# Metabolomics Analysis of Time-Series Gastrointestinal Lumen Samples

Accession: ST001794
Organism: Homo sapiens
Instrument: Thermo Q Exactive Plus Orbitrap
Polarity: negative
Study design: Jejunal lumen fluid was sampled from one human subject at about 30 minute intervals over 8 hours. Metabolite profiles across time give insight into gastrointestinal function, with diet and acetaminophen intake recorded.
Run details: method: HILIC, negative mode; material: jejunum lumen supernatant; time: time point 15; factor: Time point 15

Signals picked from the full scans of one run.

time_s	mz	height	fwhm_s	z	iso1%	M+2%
2	75.007	8.6e4	1	-	-	-
3	116.927	3.7e5	2	-	-	-
3	89.023	2.7e5	0	-	-	-
4	96.958	1.1e5	2	-	-	-
6	89.023	3.4e5	5	-	-	-
6	75.007	8.9e4	7	-	-	-
6	98.937	8.0e4	1	-	-	-
6	102.955	1.2e5	7	-	-	-
7	84.007	1.3e5	1	-	-	-
7	89.023	3.1e5	2	-	-	-
7	98.937	8.2e4	2	-	-	-
8	65.013	2.0e5	1	-	-	-
8	84.007	1.7e5	2	1	6	-
8	112.984	4.8e5	1	-	-	-
9	112.984	4.9e5	7	-	-	-
9	89.023	3.4e5	3	-	-	-
9	116.919	1.2e5	13	-	-	-
9	116.024	1.1e5	2	-	-	-
10	84.007	2.2e5	5	-	-	-
10	101.932	1.9e5	2	-	-	-
12	85.003	9.3e4	8	-	-	-
12	65.013	2.3e5	1	-	-	-
12	119.945	1.6e5	10	-	-	-
12	134.893	1.2e5	3	-	-	-
12	132.866	4.6e5	5	-	-	-
13	89.023	3.3e5	2	-	-	-
13	75.007	8.9e4	5	-	-	-
13	98.937	8.9e4	3	-	-	-
16	132.866	4.2e5	1	-	-	-
16	96.958	1.4e5	5	-	-	-
16	116.024	1.3e5	6	-	-	-
16	85.003	9.4e4	4	-	-	-
16	84.007	2.2e5	5	-	-	-
16	134.893	1.1e5	4	-	-	-
16	96.959	1.2e5	2	-	-	-
18	89.023	3.5e5	6	-	-	-
18	121.028	7.5e4	15	-	-	-
18	94.923	2.9e5	6	-	-	-
18	85.003	9.0e4	2	-	-	-
18	132.866	4.5e5	5	-	-	-
18	134.893	1.2e5	2	-	-	-
19	119.945	1.6e5	4	-	-	-
19	101.932	2.2e5	2	-	-	-
20	134.893	1.2e5	3	-	-	-
20	102.955	1.1e5	13	-	-	-
21	98.937	8.2e4	6	-	-	-
21	101.932	2.0e5	3	-	-	-
21	132.866	4.3e5	1	-	-	-
22	84.007	2.3e5	7	-	-	-
22	75.007	9.0e4	11	-	-	-
22	89.023	3.2e5	3	-	-	-
23	112.984	4.9e5	1	-	-	-
23	134.893	1.2e5	1	-	-	-
23	96.958	1.3e5	5	-	-	-
23	65.013	2.7e5	3	-	-	-
23	101.932	1.9e5	1	-	-	-
24	89.023	3.4e5	2	-	-	-
24	112.984	4.6e5	2	-	-	-
24	94.923	2.7e5	3	-	-	-
24	119.945	1.6e5	4	-	-	-
24	138.018	1.2e5	30	-	-	-
24	85.003	9.8e4	11	-	-	-
24	98.937	8.6e4	1	-	-	-
25	121.028	7.3e4	5	-	-	-
25	132.866	4.4e5	4	-	-	-
25	101.932	2.1e5	3	-	-	-
25	98.937	8.0e4	1	-	-	-
26	144.922	5.2e5	19	-	-	-
26	112.984	4.9e5	6	-	-	-
27	61.987	6.0e5	14	-	-	-
27	102.955	1.1e5	5	-	-	-
27	89.023	3.6e5	4	-	-	-
27	144.922	5.0e5	4	-	-	-
27	98.937	8.3e4	2	-	-	-
28	84.007	2.0e5	5	-	-	-
28	96.958	1.2e5	5	-	-	-
29	98.937	8.7e4	1	-	-	-
29	132.866	4.4e5	5	-	-	-
31	132.866	4.2e5	1	-	-	-
31	89.023	3.3e5	3	-	-	-
31	116.919	1.4e5	9	-	-	-
31	98.937	8.0e4	1	-	-	-
32	121.028	7.4e4	8	-	-	-
32	144.922	5.0e5	1	-	-	-
32	112.984	4.9e5	1	-	-	-
32	92.926	3.9e5	1	-	-	-
32	119.945	1.5e5	1	-	-	-
33	84.007	1.7e5	1	-	-	-
33	144.922	5.0e5	2	-	-	-
33	112.984	4.8e5	2	-	-	-
33	89.023	3.2e5	2	-	-	-
34	84.007	2.6e5	5	-	-	-
34	134.893	1.3e5	2	-	-	-
34	96.958	1.6e5	7	-	-	-
34	98.937	8.2e4	2	-	-	-
35	85.003	1.1e5	23	-	-	-
35	112.984	4.7e5	1	-	-	-
35	89.023	3.0e5	1	-	-	-
36	65.013	2.6e5	26	-	-	-
36	89.023	4.1e5	4	-	-	-
36	92.926	4.3e5	7	-	-	-
36	134.893	1.3e5	4	-	-	-
37	116.920	8.9e4	2	-	-	-
37	132.866	4.3e5	7	-	-	-
37	119.945	1.7e5	7	-	-	-
37	99.924	7.8e4	34	-	-	-
38	94.923	2.9e5	11	-	-	-
38	101.932	2.1e5	11	-	-	-
38	102.955	1.2e5	7	-	-	-
38	112.984	4.8e5	4	-	-	-
40	116.927	3.9e5	2	-	-	-
41	121.028	7.1e4	5	-	-	-
42	89.023	3.2e5	3	-	-	-
42	112.984	4.9e5	4	-	-	-
43	134.893	1.3e5	8	-	-	-
43	132.866	4.3e5	4	-	-	-
43	89.023	3.2e5	1	-	-	-
43	102.955	1.3e5	3	-	-	-
43	140.984	1.1e5	26	-	-	-
43	98.937	9.1e4	4	-	-	-
43	75.007	9.1e4	18	-	-	-
43	112.984	5.1e5	2	-	-	-
43	101.932	2.1e5	9	-	-	-
43	119.945	1.7e5	2	-	-	-
44	132.866	4.2e5	2	-	-	-
45	98.937	7.6e4	1	-	-	-
46	112.984	5.0e5	2	-	-	-
46	89.023	3.6e5	3	-	-	-
46	119.945	1.6e5	3	-	-	-
47	144.922	5.4e5	14	-	-	-
47	112.984	4.8e5	2	-	-	-
47	94.923	2.7e5	5	-	-	-
47	96.958	1.3e5	3	-	-	-
47	102.955	1.2e5	4	-	-	-
47	116.919	1.1e5	7	-	-	-
47	92.926	4.3e5	9	-	-	-
47	89.023	3.3e5	2	-	-	-
47	84.008	1.5e5	1	-	-	-
48	96.958	1.0e5	4	-	-	-
48	119.945	1.7e5	5	-	-	-
49	141.019	1.1e5	2	1	9	-
49	112.984	4.6e5	1	-	-	-
49	89.023	3.2e5	1	-	-	-
49	94.923	2.7e5	4	-	-	-
49	118.003	8.3e4	2	-	-	-
49	298.942	1.3e5	2	-	-	-
49	109.998	7.8e4	1	-	-	-
50	94.923	2.6e5	1	-	-	-
50	102.955	1.1e5	1	-	-	-
50	144.922	5.3e5	4	-	-	-
50	90.008	4.1e5	1	1	4	-
51	112.984	4.6e5	2	-	-	-
51	132.866	4.0e5	2	-	-	-
51	84.008	1.7e5	2	-	-	-
51	100.944	8.1e4	1	-	-	-
51	87.002	2.9e5	2	-	-	-
51	86.005	7.7e4	2	-	-	-
52	98.947	4.5e5	2	-	-	-
52	89.023	3.3e5	3	-	-	-
52	489.276	4.6e5	2	1	32	6
52	112.984	4.5e5	2	-	-	-
53	132.019	9.2e4	2	-	-	-
53	254.996	7.8e4	2	-	-	-
53	94.923	2.4e5	4	-	-	-
53	271.027	2.0e5	3	1	12	11
53	208.975	1.7e5	2	-	-	-
54	203.000	4.8e5	2	1	8	4
54	92.926	3.7e5	2	-	-	-
54	230.996	2.0e5	2	1	5	-
54	102.955	1.1e5	3	-	-	-
54	206.995	1.9e5	2	-	-	-
54	192.980	1.4e5	2	-	-	-
54	301.997	2.8e5	2	1	10	-
54	94.003	9.1e4	1	-	-	-
54	240.980	8.7e4	2	-	-	-
54	261.006	2.5e5	3	-	-	-
54	140.984	1.0e5	16	-	-	-
55	94.003	4.2e5	1	-	-	-
55	216.980	7.4e4	2	-	-	-
55	112.984	4.5e5	3	-	-	-
55	98.954	1.2e5	2	-	-	-
56	144.922	4.9e5	4	-	-	-
56	202.964	1.0e5	2	-	-	-
56	116.919	9.4e4	15	-	-	-
56	132.866	4.5e5	3	-	-	-
57	339.016	5.4e5	2	1	15	4
57	217.016	3.7e5	2	1	8	5
57	218.995	3.7e5	2	1	7	-
57	297.006	3.1e5	2	1	14	-
57	215.000	1.7e5	2	1	11	-
57	423.001	2.2e5	2	1	23	-
57	329.032	1.4e5	2	-	-	-
58	89.023	3.4e5	6	-	-	-
58	93.008	3.1e5	2	-	-	-
58	206.995	3.0e5	2	-	-	-
58	437.053	1.4e5	2	1	26	-
58	221.011	9.1e4	2	-	-	-
58	163.038	9.1e4	2	-	-	-
59	261.006	4.6e5	2	1	10	5
59	215.996	1.7e5	2	-	-	-
59	306.991	1.5e5	2	-	-	-
59	323.022	1.5e5	2	-	-	-
59	125.023	9.0e4	3	-	-	-
59	244.027	8.6e4	2	-	-	-
59	259.027	5.1e5	2	1	9	4
59	218.011	2.9e5	2	-	-	-
59	421.058	2.3e5	2	1	19	-
59	357.027	1.7e5	4	-	-	-
60	285.006	4.5e5	3	-	-	-
60	89.023	3.0e5	2	-	-	-
60	309.042	2.7e5	3	1	16	-
60	79.956	9.0e4	5	-	-	-
60	109.028	3.1e5	2	-	-	-
60	228.980	1.7e5	3	-	-	-
60	246.944	1.0e5	2	-	-	-
60	189.984	8.3e4	2	-	-	-
60	271.986	7.5e4	2	-	-	-
60	65.013	4.4e5	10	-	-	-
60	163.025	1.8e5	2	-	-	-
61	194.959	3.0e5	2	-	-	-
61	89.023	3.0e5	6	-	-	-
61	350.069	1.5e5	2	1	14	-
62	265.071	2.1e5	3	-	-	-
62	116.024	2.0e5	17	-	-	-
62	351.016	1.7e5	4	1	15	-
62	92.926	1.1e5	2	-	-	-
62	203.069	8.5e4	2	-	-	-
62	151.038	3.3e5	3	1	10	-
62	104.024	2.8e5	2	-	-	-
62	153.867	1.5e5	11	-	-	-
62	264.159	9.9e4	2	-	-	-
62	155.864	9.2e4	10	-	-	-
62	229.975	8.9e4	2	-	-	-
62	216.980	5.3e5	2	1	8	5
62	91.028	4.1e5	2	-	-	-
62	191.033	2.0e5	3	-	-	-
62	107.023	1.7e5	2	-	-	-
62	313.037	1.4e5	4	-	-	-
62	316.996	9.2e4	2	-	-	-
62	130.039	8.6e4	3	-	-	-
62	199.005	8.3e4	2	-	-	-
62	178.964	7.5e4	1	-	-	-
62	350.032	7.3e4	2	-	-	-
63	112.984	5.9e5	9	-	-	-
63	459.095	5.6e5	2	1	19	-
63	257.011	5.5e5	6	-	-	-
63	132.866	5.0e5	9	-	-	-
63	340.084	4.7e5	2	1	19	-
63	246.991	4.5e5	2	1	9	-
63	187.940	4.5e5	4	-	-	-
63	191.055	4.5e5	4	1	8	-
63	116.927	4.4e5	26	-	-	-
63	281.247	3.6e5	2	1	18	-
63	311.167	3.5e5	2	1	17	-
63	299.022	3.5e5	2	1	11	-
63	230.012	3.4e5	2	-	-	-
63	303.017	3.4e5	2	1	14	-
63	325.183	2.7e5	3	1	24	-
63	101.932	2.5e5	18	-	-	-
63	160.934	2.4e5	3	-	-	-
63	585.270	2.1e5	2	1	33	-
63	303.232	2.1e5	2	-	-	-
63	240.980	2.1e5	2	-	-	-
63	331.048	2.1e5	2	-	-	-
63	239.128	1.8e5	2	-	-	-
63	278.012	1.7e5	2	-	-	-
63	242.175	1.7e5	2	-	-	-
63	165.018	1.6e5	3	1	13	-
63	265.147	1.6e5	2	-	-	-
63	233.011	1.5e5	4	-	-	-
63	275.022	1.5e5	2	-	-	-
63	239.059	1.4e5	2	-	-	-
63	337.001	1.4e5	2	-	-	-
63	381.172	1.4e5	2	-	-	-
63	421.225	1.4e5	2	-	-	-
63	364.996	1.3e5	2	-	-	-
63	297.152	1.3e5	2	-	-	-
63	311.022	1.3e5	5	1	18	-
63	327.231	1.2e5	2	-	-	-
63	222.990	1.2e5	2	-	-	-
63	336.017	1.2e5	2	-	-	-
63	268.027	1.1e5	2	-	-	-
63	283.263	1.1e5	2	-	-	-
63	279.232	1.1e5	2	-	-	-
63	301.037	1.0e5	4	-	-	-
63	164.045	1.0e5	2	-	-	-
63	138.986	9.5e4	2	-	-	-
63	341.032	9.3e4	3	-	-	-
63	244.027	8.7e4	3	-	-	-
63	349.037	8.6e4	2	-	-	-
63	339.053	8.2e4	5	-	-	-
63	366.064	8.1e4	2	-	-	-
63	272.022	8.0e4	2	-	-	-
63	334.001	7.8e4	2	-	-	-
63	177.911	7.6e4	4	-	-	-
63	191.018	7.4e4	4	-	-	-
63	251.055	7.3e4	3	-	-	-
63	377.068	5.9e5	2	1	20	-
63	269.011	4.6e5	2	1	11	-
63	325.037	4.6e5	2	1	10	-
63	360.193	3.1e5	2	-	-	-
63	221.901	2.2e5	4	-	-	-
63	241.016	2.0e5	3	-	-	-
63	329.032	2.0e5	2	-	-	-
63	355.157	1.7e5	2	-	-	-
63	121.039	1.3e5	2	-	-	-
63	165.054	1.2e5	2	-	-	-
63	223.133	1.0e5	1	-	-	-
63	254.012	9.1e4	5	-	-	-
63	255.232	8.7e4	2	-	-	-
63	229.936	7.5e4	4	-	-	-
64	144.922	4.9e5	8	-	-	-
64	391.261	2.9e5	2	1	19	34
64	274.986	2.7e5	2	-	-	-
64	457.043	2.4e5	2	1	23	-
64	254.996	1.9e5	2	-	-	-
64	205.016	1.8e5	2	-	-	-
64	322.201	1.5e5	2	1	17	-
64	232.975	1.2e5	4	-	-	-
64	354.101	1.1e5	2	-	-	-
64	300.017	9.8e4	2	-	-	-
64	367.211	9.2e4	2	-	-	-
64	364.048	8.0e4	2	-	-	-
64	381.027	8.0e4	3	-	-	-
64	464.267	8.0e4	1	-	-	-
64	84.007	2.4e5	8	-	-	-
64	66.008	1.2e5	2	-	-	-
64	321.209	9.7e4	3	-	-	-
65	277.001	2.3e5	2	-	-	-
65	338.196	1.6e5	2	-	-	-
65	224.970	1.5e5	2	-	-	-
65	206.995	3.7e5	2	-	-	-
65	263.022	2.5e5	2	-	-	-
65	345.108	2.0e5	2	1	15	-
65	227.001	1.7e5	2	-	-	-
65	401.089	9.6e4	2	-	-	-
65	307.194	8.5e4	2	-	-	-
65	381.084	8.5e4	2	-	-	-
66	423.074	2.3e5	2	1	18	-
66	136.039	2.0e5	3	-	-	-
66	127.038	1.4e5	1	-	-	-
66	136.890	8.7e4	8	-	-	-
66	293.178	3.4e5	2	1	14	-
66	315.134	1.0e5	2	-	-	-
66	317.032	9.0e4	5	-	-	-
66	224.164	8.8e4	2	-	-	-
66	211.096	8.5e4	2	-	-	-
66	197.806	7.8e4	4	-	-	-
66	133.051	7.3e4	2	-	-	-
67	150.054	5.5e5	2	1	7	-
67	126.903	3.6e5	2	-	-	-
67	258.991	2.6e5	2	1	14	-
67	349.094	2.6e5	3	1	22	35
67	285.123	2.2e5	3	1	19	-
67	215.996	2.2e5	4	-	-	-
67	242.012	2.1e5	2	-	-	-
67	204.065	1.6e5	3	-	-	-
67	289.038	1.6e5	3	-	-	-
67	267.113	1.5e5	3	1	22	-
67	192.065	1.3e5	3	-	-	-
67	78.279	1.2e5	3	-	-	-
67	627.207	1.2e5	2	1	28	-
67	376.113	1.2e5	3	-	-	-
67	379.011	9.3e4	2	-	-	-
67	237.039	8.8e4	3	-	-	-
67	122.059	8.1e4	2	-	-	-
67	127.038	5.5e5	2	1	7	-
67	202.073	4.7e5	2	1	10	-
67	287.102	4.0e5	2	1	16	-
67	243.113	3.4e5	2	1	14	-
67	134.893	3.2e5	1	-	-	-
67	392.108	3.1e5	3	1	16	-
67	369.027	2.6e5	2	-	-	-
67	269.011	2.4e5	3	1	17	-
67	82.278	1.7e5	2	-	-	-
67	301.118	1.6e5	3	1	24	-
67	160.039	1.2e5	3	-	-	-
67	331.011	1.2e5	2	-	-	-
67	195.028	8.2e4	3	-	-	-
67	279.162	8.1e4	2	-	-	-
67	82.279	8.0e4	2	-	-	-
67	373.118	7.9e4	2	-	-	-
67	135.067	7.3e4	2	-	-	-
67	112.984	4.6e5	2	-	-	-
67	61.987	3.2e5	2	-	-	-
67	153.018	2.5e5	2	-	-	-
67	159.055	2.0e5	2	-	-	-
67	295.227	1.2e5	2	1	18	-
67	68.013	1.0e5	8	-	-	-
67	221.011	9.8e4	1	-	-	-
67	288.087	7.1e4	2	-	-	-
68	222.936	5.7e5	2	-	-	-
68	138.018	3.2e5	2	-	-	-
68	134.893	3.1e5	3	-	-	-
68	293.211	2.5e5	2	1	16	-
68	209.044	2.0e5	2	1	9	-
68	109.039	1.8e5	3	-	-	-
68	309.173	1.7e5	2	1	13	-
68	151.038	1.3e5	2	-	-	-
68	183.028	1.1e5	2	-	-	-
